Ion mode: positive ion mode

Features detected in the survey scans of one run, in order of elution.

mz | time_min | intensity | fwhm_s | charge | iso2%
620.620 | 15.05 | 4.0e1 | 3 | - | -
577.544 | 15.05 | 2.3e1 | 5 | - | -
311.262 | 15.05 | 1.6e1 | 3 | - | -
112.965 | 15.05 | 1.6e1 | 4 | - | -
144.983 | 15.06 | 5.9e1 | 10 | - | -
594.591 | 15.06 | 5.2e1 | 8 | - | -
602.563 | 15.06 | 3.8e1 | 6 | - | -
596.611 | 15.06 | 3.5e1 | 7 | - | -
581.576 | 15.06 | 2.7e1 | 6 | - | -
575.531 | 15.06 | 2.3e1 | 3 | - | -
587.532 | 15.06 | 2.2e1 | 5 | - | -
517.450 | 15.06 | 1.2e1 | 7 | - | -
574.536 | 15.07 | 4.2e1 | 6 | - | -
540.548 | 15.07 | 3.9e1 | 7 | - | -
101.011 | 15.07 | 3.2e1 | 11 | - | -
632.618 | 15.07 | 3.1e1 | 5 | - | -
600.543 | 15.07 | 2.4e1 | 8 | - | -
653.661 | 15.07 | 1.2e1 | 4 | - | -
522.499 | 15.08 | 6.3e1 | 9 | - | -
608.610 | 15.08 | 5.2e1 | 13 | - | -
527.546 | 15.08 | 2.2e1 | 7 | - | -
188.979 | 15.08 | 2.1e1 | 5 | - | -
676.685 | 15.08 | 1.9e1 | 4 | - | -
562.536 | 15.09 | 4.8e1 | 5 | - | -
492.457 | 15.09 | 3.6e1 | 12 | - | -
466.426 | 15.09 | 2.6e1 | 3 | - | -
454.445 | 15.09 | 2.2e1 | 5 | - | -
506.257 | 15.09 | 1.9e1 | 6 | - | -
483.475 | 15.09 | 1.7e1 | 7 | - | -
314.899 | 15.09 | 1.6e1 | 4 | - | -
460.788 | 15.09 | 1.1e1 | 3 | - | -
487.343 | 15.09 | 1.1e1 | 3 | - | -
552.548 | 15.09 | 5.5e1 | 5 | - | -
512.514 | 15.09 | 4.0e1 | 8 | - | -
158.965 | 15.09 | 3.7e1 | 5 | - | -
137.964 | 15.09 | 3.5e1 | 7 | - | -
632.601 | 15.09 | 3.4e1 | 5 | - | -
256.906 | 15.09 | 2.2e1 | 4 | - | -
178.991 | 15.09 | 2.0e1 | 8 | - | -
286.903 | 15.09 | 1.7e1 | 5 | - | -
582.588 | 15.10 | 5.0e1 | 5 | - | -
137.967 | 15.10 | 4.1e1 | 14 | - | -
313.268 | 15.10 | 3.8e1 | 14 | - | -
636.640 | 15.10 | 3.8e1 | 10 | - | -
634.632 | 15.10 | 3.6e1 | 5 | 1 | -
484.486 | 15.10 | 3.0e1 | 7 | - | -
663.666 | 15.10 | 1.5e1 | 3 | - | -
702.679 | 15.10 | 1.2e1 | 4 | - | -
505.255 | 15.11 | 6.2e1 | 3 | - | -
554.554 | 15.11 | 5.6e1 | 17 | - | -
538.526 | 15.11 | 5.5e1 | 4 | - | -
494.474 | 15.11 | 4.5e1 | 6 | 1 | -
535.495 | 15.11 | 3.2e1 | 10 | - | -
586.526 | 15.11 | 2.9e1 | 8 | - | -
533.504 | 15.11 | 2.9e1 | 6 | - | -
621.619 | 15.11 | 2.5e1 | 6 | - | -
628.577 | 15.11 | 2.2e1 | 4 | - | -
241.885 | 15.12 | 5.4e1 | 9 | - | -
117.962 | 15.12 | 3.2e1 | 6 | - | -
492.446 | 15.12 | 3.0e1 | 3 | - | -
542.470 | 15.12 | 1.9e1 | 5 | - | -
111.278 | 15.12 | 1.4e1 | 5 | - | -
606.597 | 15.13 | 5.6e1 | 9 | - | -
548.513 | 15.13 | 5.3e1 | 4 | - | -
224.990 | 15.13 | 2.9e1 | 18 | - | -
644.601 | 15.13 | 2.6e1 | 3 | - | -
464.432 | 15.13 | 1.8e1 | 8 | - | -
145.956 | 15.14 | 6.6e1 | 17 | - | -
165.990 | 15.14 | 5.2e1 | 3 | - | -
284.909 | 15.14 | 3.3e1 | 4 | - | -
539.529 | 15.14 | 3.3e1 | 6 | - | -
690.685 | 15.14 | 1.9e1 | 6 | - | -
109.020 | 15.14 | 1.1e1 | 9 | - | -
704.702 | 15.14 | 1.0e1 | 5 | - | -
163.990 | 15.14 | 3.5e1 | 10 | - | -
575.537 | 15.14 | 2.4e1 | 6 | - | -
478.442 | 15.14 | 2.4e1 | 5 | - | -
302.894 | 15.14 | 1.7e1 | 5 | - | -
472.494 | 15.14 | 1.7e1 | 3 | - | -
142.991 | 15.15 | 5.7e1 | 12 | - | -
574.541 | 15.15 | 5.0e1 | 5 | - | -
620.606 | 15.15 | 4.8e1 | 7 | - | -
532.487 | 15.15 | 4.8e1 | 13 | - | -
551.539 | 15.15 | 4.2e1 | 7 | - | -
114.015 | 15.15 | 2.9e1 | 33 | - | -
544.489 | 15.15 | 2.7e1 | 5 | - | -
506.261 | 15.15 | 1.9e1 | 3 | - | -
528.551 | 15.15 | 1.8e1 | 4 | - | -
516.449 | 15.15 | 1.6e1 | 6 | - | -
689.678 | 15.15 | 1.6e1 | 5 | - | -
684.643 | 15.15 | 1.3e1 | 5 | - | -
507.269 | 15.16 | 5.5e1 | 8 | - | -
644.624 | 15.16 | 3.2e1 | 5 | - | -
146.975 | 15.16 | 2.8e1 | 3 | - | -
576.547 | 15.17 | 6.5e1 | 5 | 1 | -
594.593 | 15.17 | 4.7e1 | 5 | - | -
245.877 | 15.17 | 3.2e1 | 12 | - | -
509.483 | 15.17 | 3.0e1 | 11 | - | -
159.967 | 15.17 | 1.3e1 | 5 | - | -
549.525 | 15.18 | 3.7e1 | 8 | - | -
